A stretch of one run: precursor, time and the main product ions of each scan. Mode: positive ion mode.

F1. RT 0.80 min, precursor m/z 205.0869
90.0435; 0.03 / 91.0526; 0.11 / 98.8517; 0.04 / 105.0296; 0.04 / 106.0631; 0.04 /
115.0529; 0.26 / 116.0586; 0.04 / 117.0568; 0.11 / 118.0649; 0.08 / 124.9595; 0.03 /
130.0635; 0.11 / 131.0757; 0.05 / 132.0801; 0.15 / 140.0450; 0.08 / 141.9566; 0.04 /
142.0648; 0.13 / 143.0700; 0.06 / 143.9581; 0.03 / 144.0559; 0.04 / 144.0783; 0.06 /
145.9256; 0.05 / 146.0584; 0.30 / 146.0985; 0.04 / 147.0632; 0.05 / 149.0222; 0.03 /
155.0623; 0.03 / 159.0882; 0.16 / 160.0612; 0.04 / 162.0070; 0.03 / 170.0578; 0.10 /
170.1255; 0.04 / 188.0690; 1.00 / 188.1108; 0.08 / 189.0704; 0.15 / 190.0696; 0.04 /
203.1329; 0.03

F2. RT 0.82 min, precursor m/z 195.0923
105.0326; 1.00 / 106.0356; 0.10 / 107.0378; 0.02 / 107.0831; 0.02 / 109.9932; 0.02 /
123.0424; 0.26 / 124.0414; 0.03 / 126.0981; 0.02 / 139.0720; 0.02 / 149.9663; 0.02 /
151.0346; 0.01 / 154.9693; 0.01 / 155.0311; 0.01 / 165.0502; 0.02 / 173.1077; 0.02 /
177.0896; 0.11 / 178.1187; 0.02 / 180.0049; 0.01 / 190.9645; 0.02 / 192.9809; 0.01

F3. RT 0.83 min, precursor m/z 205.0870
101.0380; 0.03 / 101.9413; 0.02 / 104.0498; 0.03 / 115.0540; 0.14 / 116.0545; 0.05 /
117.0568; 0.16 / 118.0629; 0.16 / 119.0660; 0.07 / 123.0779; 0.06 / 127.0520; 0.02 /
130.0641; 0.04 / 131.0666; 0.03 / 132.0813; 0.03 / 140.0470; 0.03 / 140.9846; 0.03 /
142.0637; 0.07 / 143.0701; 0.12 / 144.0803; 0.03 / 146.0576; 0.27 / 147.0661; 0.03 /
148.0660; 0.04 / 150.0954; 0.03 / 153.9562; 0.03 / 159.0448; 0.03 / 159.0892; 0.08 /
160.9888; 0.03 / 163.0284; 0.03 / 169.0847; 0.03 / 171.0916; 0.04 / 184.1092; 0.04 /
188.0688; 1.00 / 188.1288; 0.03 / 189.0708; 0.10 / 189.1090; 0.03 / 190.0701; 0.03 /
203.1413; 0.04

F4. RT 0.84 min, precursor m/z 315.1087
105.0324; 0.37 / 106.0400; 0.04 / 123.0451; 0.04 / 127.0420; 0.04 / 149.0582; 0.56 /
150.0596; 0.05 / 159.1551; 0.04 / 161.1327; 0.04 / 177.0903; 1.00 / 178.0925; 0.10 /
197.0008; 0.04 / 215.1219; 0.05 / 226.0793; 0.04 / 255.0714; 0.04 / 267.0295; 0.04 /
269.0740; 0.05 / 270.2134; 0.05 / 272.2729; 0.04 / 274.0539; 0.04 / 280.0602; 0.04 /
288.0314; 0.04 / 289.0242; 0.04 / 313.1616; 0.06

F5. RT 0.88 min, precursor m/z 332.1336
105.0323; 0.20 / 106.0335; 0.06 / 119.0443; 0.03 / 121.0264; 0.02 / 122.0808; 0.03 /
129.0193; 0.03 / 143.0007; 0.03 / 149.0583; 1.00 / 150.0626; 0.15 / 151.0591; 0.03 /
171.1020; 0.03 / 173.0789; 0.03 / 183.0694; 0.02 / 191.1816; 0.02 / 198.0906; 0.03 /
205.0710; 0.02 / 209.0245; 0.02 / 209.1165; 0.02 / 240.9643; 0.02 / 252.1995; 0.02 /
289.2067; 0.02 / 291.0422; 0.03 / 295.0787; 0.03 / 297.0971; 0.03 / 311.1310; 0.02 /
312.1664; 0.03 / 313.0979; 0.03 / 313.1366; 0.03 / 313.2668; 0.02

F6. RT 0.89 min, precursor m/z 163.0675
97.9922; 0.04 / 105.0324; 1.00 / 106.0361; 0.27 / 114.9500; 0.05 / 116.0525; 0.05 /
118.0659; 0.06 / 121.0615; 0.05 / 123.0779; 0.05 / 126.0423; 0.06 / 129.0239; 0.05 /
133.0612; 0.05 / 149.1179; 0.05

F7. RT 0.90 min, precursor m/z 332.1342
97.9701; 0.02 / 105.0324; 0.23 / 106.0378; 0.04 / 109.0964; 0.02 / 149.0583; 1.00 /
150.0605; 0.12 / 151.0665; 0.03 / 151.0958; 0.02 / 154.1537; 0.03 / 171.1034; 0.02 /
172.0578; 0.02 / 177.0960; 0.02 / 195.1051; 0.02 / 218.0918; 0.02 / 223.0575; 0.02 /
257.0694; 0.02 / 261.0630; 0.03 / 263.0714; 0.02 / 277.1003; 0.03 / 303.1591; 0.02 /
306.1956; 0.02 / 330.2393; 0.02

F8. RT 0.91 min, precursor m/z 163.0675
101.0560; 0.09 / 101.0960; 0.14 / 103.0504; 0.08 / 105.0321; 1.00 / 106.0352; 0.14 /
107.0675; 0.12 / 118.0486; 0.06 / 120.0813; 0.06 / 125.9832; 0.05 / 125.9999; 0.07 /
127.0555; 0.09 / 129.0194; 0.08 / 132.0518; 0.07 / 133.0475; 0.08 / 139.9931; 0.07 /
144.1037; 0.07 / 147.0311; 0.06 / 147.0759; 0.07 / 152.0702; 0.10 / 161.0565; 0.07 /
161.0931; 0.12

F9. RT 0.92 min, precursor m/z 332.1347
105.0318; 0.20 / 106.0345; 0.02 / 107.0400; 0.03 / 149.0583; 1.00 / 150.0595; 0.11 /
151.0612; 0.02 / 157.0827; 0.03 / 187.0070; 0.02 / 201.0735; 0.03 / 212.9782; 0.02 /
289.9342; 0.03 / 311.0785; 0.02

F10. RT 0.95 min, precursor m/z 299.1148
95.0820; 0.06 / 97.0689; 0.05 / 99.1167; 0.04 / 105.0314; 0.19 / 106.0364; 0.04 /
107.0872; 0.05 / 116.0674; 0.04 / 123.0425; 0.18 / 123.0822; 0.04 / 133.0795; 0.05 /
141.1593; 0.04 / 149.0619; 0.04 / 150.0296; 0.05 / 163.0720; 0.12 / 165.1651; 0.06 /
177.0896; 1.00 / 178.0917; 0.15 / 181.1536; 0.06 / 183.0970; 0.06 / 188.0823; 0.04 /
197.0082; 0.05 / 205.1933; 0.05 / 207.1431; 0.05 / 214.1867; 0.05 / 215.0080; 0.04 /
221.2298; 0.04 / 239.2370; 0.05 / 257.2031; 0.07 / 257.2452; 0.72 / 258.2480; 0.28 /
261.0981; 0.04 / 274.0833; 0.05 / 275.2566; 0.13 / 279.0540; 0.06 / 279.1059; 0.05 /
297.0609; 0.09

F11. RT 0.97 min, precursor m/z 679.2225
106.0384; 0.06 / 163.0661; 0.05 / 173.0290; 0.05 / 242.0021; 0.06 / 275.9857; 0.06 /
288.9901; 0.06 / 334.1501; 0.06 / 337.1013; 0.71 / 338.1093; 0.17 / 339.1120; 0.15 /
343.1465; 0.09 / 365.1345; 1.00 / 365.1967; 0.05 / 366.1331; 0.28 / 367.1371; 0.05 /
377.1507; 0.06 / 381.1200; 0.06 / 409.1982; 0.06 / 482.5395; 0.05 / 507.9335; 0.06 /
541.2205; 0.07

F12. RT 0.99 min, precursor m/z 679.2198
105.0275; 0.05 / 163.0734; 0.14 / 182.0889; 0.04 / 195.0024; 0.05 / 217.0449; 0.04 /
232.0703; 0.07 / 269.8605; 0.05 / 337.1033; 0.52 / 338.1029; 0.15 / 339.1147; 0.04 /
360.8712; 0.04 / 365.1336; 1.00 / 366.1383; 0.16 / 367.1379; 0.03 / 368.1361; 0.05 /
381.1075; 0.07 / 389.1017; 0.05 / 395.1330; 0.04 / 416.2265; 0.04 / 437.1241; 0.05 /
482.0293; 0.05 / 487.2684; 0.06

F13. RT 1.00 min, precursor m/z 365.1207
105.0357; 0.33 / 106.0386; 0.29 / 108.1309; 0.29 / 118.0637; 0.51 / 139.0041; 0.29 /
142.0632; 0.30 / 146.0518; 0.28 / 163.0768; 0.29 / 164.0777; 0.51 / 165.0580; 0.33 /
165.0810; 0.28 / 183.0958; 0.70 / 187.0234; 0.35 / 188.0765; 0.26 / 189.0709; 0.33 /
199.0601; 0.30 / 205.0937; 1.00 / 207.0575; 0.33 / 214.0764; 0.28 / 223.1652; 0.35 /
227.1358; 0.36 / 231.1294; 0.28 / 239.1317; 0.41 / 243.1009; 0.43 / 244.1009; 0.28 /
277.0837; 0.35 / 285.2739; 0.77 / 286.2796; 0.29 / 294.9559; 0.32 / 302.0939; 0.28

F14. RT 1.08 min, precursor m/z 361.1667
91.0519; 0.02 / 105.0323; 0.32 / 106.0366; 0.02 / 106.0693; 0.02 / 107.0380; 0.02 /
110.1393; 0.02 / 116.0504; 0.02 / 123.0383; 0.02 / 162.8129; 0.02 / 162.8763; 0.02 /
163.0742; 1.00 / 164.0773; 0.14 / 167.0820; 0.02 / 181.0460; 0.02 / 188.0645; 0.02 /
199.0208; 0.02 / 199.1779; 0.02 / 256.0823; 0.02 / 261.1081; 0.02 / 268.1325; 0.02 /
295.1916; 0.01 / 301.0961; 0.02 / 313.2017; 0.02 / 322.1103; 0.05 / 343.1454; 0.01 /
359.1926; 0.02

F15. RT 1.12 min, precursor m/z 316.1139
105.0322; 0.59 / 106.0367; 0.05 / 123.0440; 0.05 / 149.0582; 0.75 / 150.0609; 0.08 /
157.8260; 0.07 / 167.1796; 0.06 / 176.8076; 0.06 / 177.0897; 1.00 / 178.0913; 0.13 /
179.0925; 0.03 / 183.0908; 0.04 / 185.0626; 0.05 / 188.0660; 0.04 / 197.0119; 0.04 /
200.0654; 0.05 / 205.0994; 0.05 / 225.0997; 0.04 / 259.2318; 0.04 / 269.0250; 0.04 /
279.0462; 0.04 / 279.1392; 0.04 / 279.2289; 0.04 / 281.1291; 0.05 / 285.0663; 0.04 /
297.0799; 0.05 / 313.2034; 0.04

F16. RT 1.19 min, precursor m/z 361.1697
91.9971; 0.02 / 105.0319; 0.22 / 106.0341; 0.04 / 118.0658; 0.01 / 123.0382; 0.01 /
159.0072; 0.02 / 159.0874; 0.01 / 159.9613; 0.01 / 163.0105; 0.01 / 163.0738; 1.00 /
163.1021; 0.01 / 164.0775; 0.16 / 167.0691; 0.02 / 177.0869; 0.01 / 183.1474; 0.01 /
217.0829; 0.01 / 231.1111; 0.01 / 242.9839; 0.01 / 246.0960; 0.02 / 261.1079; 0.01 /
262.1080; 0.01 / 264.0751; 0.01 / 264.1074; 0.01 / 271.0539; 0.01 / 274.0539; 0.01 /
281.0158; 0.01 / 301.0166; 0.01 / 321.1058; 0.02 / 321.1524; 0.02 / 331.2205; 0.01 /
332.0351; 0.01 / 358.1758; 0.01

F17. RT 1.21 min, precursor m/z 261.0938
113.0557; 0.83 / 124.0348; 0.41 / 125.0954; 0.46 / 126.1025; 0.42 / 130.0466; 0.34 /
130.9869; 0.39 / 131.0711; 0.36 / 132.0986; 1.00 / 143.1029; 0.37 / 153.0915; 0.32 /
154.9445; 0.41 / 157.1000; 0.37 / 177.0906; 0.34 / 189.1199; 0.32 / 191.1046; 0.37 /
194.9940; 0.39 / 195.9613; 0.39 / 198.1080; 0.29 / 199.1132; 0.37 / 208.9871; 0.34 /
214.9264; 0.36 / 215.0051; 0.32 / 217.0674; 0.58 / 225.1643; 0.34 / 227.0877; 0.39 /
227.1596; 0.34 / 234.9868; 0.37 / 238.0382; 0.32 / 243.0271; 0.32 / 243.1139; 0.34 /
243.2262; 0.34 / 244.1151; 0.42 / 245.0810; 0.46 / 246.0771; 0.32 / 259.1486; 0.37

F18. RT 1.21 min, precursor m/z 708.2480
183.0935; 0.06 / 227.0727; 0.06 / 243.0922; 0.06 / 323.2078; 0.07 / 350.9095; 0.06 /
365.1344; 1.00 / 366.1346; 0.40 / 367.1413; 0.13 / 395.0815; 0.05 / 403.1523; 0.05 /
420.0274; 0.06 / 442.1178; 0.05 / 446.0813; 0.05 / 471.5711; 0.06 / 568.9487; 0.05 /
591.1559; 0.07 / 594.6948; 0.06 / 654.9390; 0.05 / 660.1902; 0.06 / 686.0260; 0.06

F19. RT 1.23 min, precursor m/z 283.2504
100.0572; 0.33 / 103.0544; 0.35 / 105.0336; 1.00 / 107.0852; 0.32 / 111.0801; 0.38 /
118.9142; 0.33 / 143.1065; 0.32 / 150.9784; 0.40 / 155.1723; 0.37 / 162.9193; 0.32 /
166.0761; 0.45 / 168.1347; 0.32 / 177.1621; 0.42 / 190.0617; 0.43 / 192.9837; 0.38 /
193.0914; 0.32 / 204.1467; 0.37 / 212.1201; 0.32 / 213.1769; 0.40 / 215.0198; 0.33 /
217.1005; 0.38 / 223.0968; 0.32 / 227.1956; 0.38 / 235.1301; 0.33 / 243.2279; 0.48 /
244.2368; 0.37 / 254.1514; 0.43 / 257.0470; 0.33 / 260.0360; 0.33 / 261.2388; 0.40 /
264.2366; 0.37 / 266.0884; 0.35 / 269.1685; 0.33 / 270.1708; 0.35 / 272.0991; 0.37 /
274.0703; 0.43

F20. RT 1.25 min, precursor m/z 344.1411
105.0325; 0.50 / 106.0349; 0.18 / 115.9776; 0.06 / 123.0427; 0.05 / 137.1143; 0.06 /
140.0421; 0.06 / 153.0695; 0.06 / 154.0254; 0.06 / 154.9892; 0.08 / 155.0362; 0.08 /
163.0739; 1.00 / 163.9666; 0.07 / 164.0761; 0.16 / 165.0810; 0.06 / 183.0975; 0.04 /
197.0094; 0.05 / 198.9844; 0.05 / 216.0211; 0.07 / 226.0256; 0.05 / 240.2322; 0.05 /
270.0534; 0.06 / 296.1181; 0.06 / 327.0710; 0.06

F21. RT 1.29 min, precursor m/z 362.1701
105.0322; 0.30 / 106.0364; 0.04 / 118.0636; 0.03 / 119.0442; 0.03 / 123.0404; 0.02 /
160.0719; 0.03 / 163.0732; 1.00 / 164.0770; 0.13 / 167.0667; 0.02 / 168.0667; 0.02 /
179.0024; 0.02 / 188.0742; 0.02 / 251.0578; 0.02 / 263.0744; 0.02 / 265.0387; 0.02 /
275.2762; 0.02 / 299.1877; 0.02 / 319.1743; 0.03 / 321.1080; 0.04 / 323.1184; 0.03 /
339.1186; 0.02 / 342.0686; 0.02 / 343.0916; 0.02

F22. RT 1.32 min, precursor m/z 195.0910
105.0324; 1.00 / 106.0342; 0.16 / 122.0368; 0.05 / 123.0421; 0.34 / 124.0458; 0.10 /
131.0961; 0.05 / 133.0611; 0.05 / 157.0053; 0.05 / 160.9887; 0.05 / 171.0239; 0.07 /
175.0934; 0.05 / 177.0917; 0.03 / 182.1209; 0.05

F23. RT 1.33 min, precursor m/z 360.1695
105.0327; 0.33 / 106.0354; 0.04 / 151.0345; 0.03 / 154.9469; 0.02 / 159.0096; 0.02 /
159.0748; 0.02 / 161.0922; 0.03 / 163.0737; 1.00 / 164.0768; 0.18 / 177.0866; 0.02 /
178.9926; 0.02 / 229.8915; 0.02 / 232.0731; 0.02 / 247.0730; 0.02 / 261.1591; 0.02 /
265.0547; 0.02 / 273.0705; 0.02 / 283.0858; 0.02 / 297.1997; 0.03 / 300.9854; 0.02 /
321.1109; 0.04 / 323.1147; 0.03 / 341.3188; 0.03

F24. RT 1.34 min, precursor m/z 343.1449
105.0328; 0.52 / 106.0339; 0.09 / 110.0661; 0.04 / 137.0791; 0.03 / 141.1120; 0.04 /
160.0667; 0.04 / 163.0733; 1.00 / 164.0758; 0.10 / 165.9837; 0.04 / 166.0605; 0.04 /
169.1207; 0.04 / 183.0971; 0.13 / 185.1112; 0.05 / 249.0958; 0.05 / 265.0061; 0.03 /
271.1289; 0.04 / 301.0577; 0.04 / 312.9921; 0.04 / 322.2896; 0.04 / 327.0721; 0.03 /
328.0760; 0.03 / 341.0396; 0.03 / 341.1548; 0.03

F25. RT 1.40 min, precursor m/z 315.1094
95.0851; 0.06 / 99.0276; 0.08 / 105.0320; 0.66 / 123.0447; 0.09 / 149.0583; 0.73 /
150.0636; 0.19 / 155.0831; 0.05 / 157.0800; 0.06 / 157.1423; 0.05 / 176.1156; 0.06 /
177.0898; 1.00 / 178.0927; 0.15 / 178.9580; 0.06 / 187.1727; 0.06 / 205.0766; 0.06 /
222.0526; 0.06 / 234.9380; 0.05 / 245.2201; 0.05 / 286.1111; 0.06 / 295.1093; 0.06 /
296.0390; 0.06 / 298.0710; 0.06 / 313.1048; 0.07

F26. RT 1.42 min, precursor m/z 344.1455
97.9641; 0.04 / 97.9897; 0.05 / 105.0317; 0.38 / 106.0350; 0.09 / 124.0170; 0.05 /
127.0352; 0.05 / 153.0546; 0.05 / 163.0738; 1.00 / 164.0778; 0.21 / 183.0979; 0.06 /
185.1022; 0.04 / 186.1216; 0.07 / 215.0240; 0.05 / 216.0208; 0.05 / 238.0842; 0.05 /
283.1594; 0.04 / 284.1573; 0.05 / 293.1692; 0.05 / 301.0544; 0.05 / 302.0141; 0.05 /
317.1211; 0.05

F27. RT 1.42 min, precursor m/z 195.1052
105.0321; 1.00 / 106.0366; 0.07 / 111.1157; 0.04 / 117.0698; 0.04 / 123.0423; 0.34 /
124.0502; 0.04 / 125.0598; 0.04 / 129.0712; 0.03 / 139.1047; 0.04 / 155.0692; 0.05 /
157.9884; 0.03 / 158.1259; 0.04 / 177.0889; 0.18 / 177.1250; 0.05 / 177.1647; 0.03 /
193.0856; 0.03

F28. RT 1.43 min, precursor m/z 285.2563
97.0993; 0.61 / 103.0745; 0.85 / 105.0295; 0.49 / 109.0631; 0.51 / 111.1157; 0.93 /
115.0736; 0.49 / 135.1101; 0.54 / 137.1351; 1.00 / 149.0590; 0.56 / 153.1259; 0.51 /
154.1313; 0.59 / 167.0845; 0.51 / 182.1666; 0.54 / 195.1709; 0.44 / 208.9900; 0.66 /
219.1970; 0.49 / 224.0629; 0.51 / 225.2131; 0.46 / 237.0913; 0.63 / 243.2379; 0.49 /
247.2420; 0.95 / 248.2432; 0.46 / 253.0748; 0.71 / 261.2356; 0.85 / 265.2514; 0.41 /
266.2531; 0.37 / 267.0525; 0.56 / 269.0706; 0.56 / 283.1349; 0.49 / 283.2565; 0.49

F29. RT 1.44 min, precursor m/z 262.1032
104.1146; 0.51 / 104.9012; 0.51 / 111.0298; 0.56 / 113.0606; 0.62 / 125.0932; 0.54 /
131.0438; 0.59 / 131.0871; 0.59 / 132.0992; 1.00 / 165.1575; 0.51 / 168.0135; 0.62 /
175.0777; 0.64 / 181.0440; 0.74 / 185.1573; 0.54 / 187.9815; 0.56 / 196.9924; 0.51 /
203.0771; 0.69 / 207.1393; 0.51 / 215.0372; 0.54 / 223.0967; 0.49 / 227.0457; 0.54 /
241.0815; 0.64 / 243.0317; 0.41 / 245.0661; 0.56 / 245.1175; 0.54 / 248.9265; 0.49 /
262.1061; 0.97

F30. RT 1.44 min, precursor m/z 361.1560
105.0051; 0.02 / 105.0315; 0.27 / 106.0329; 0.05 / 115.0693; 0.02 / 135.0431; 0.02 /
149.0814; 0.02 / 163.0740; 1.00 / 164.0756; 0.14 / 167.0742; 0.02 / 178.0921; 0.02 /
186.0511; 0.02 / 199.0599; 0.03 / 217.0766; 0.02 / 232.0732; 0.02 / 261.1110; 0.02 /
285.0830; 0.02 / 301.1269; 0.02 / 321.1113; 0.02 / 343.1026; 0.02

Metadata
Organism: Homo sapiens
Acquired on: maXis
Preparation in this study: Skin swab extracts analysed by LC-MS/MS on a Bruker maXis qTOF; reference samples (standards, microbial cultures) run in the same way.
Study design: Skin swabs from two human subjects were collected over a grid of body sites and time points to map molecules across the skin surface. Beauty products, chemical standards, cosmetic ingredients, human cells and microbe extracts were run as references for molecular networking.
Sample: material: skin swab
Data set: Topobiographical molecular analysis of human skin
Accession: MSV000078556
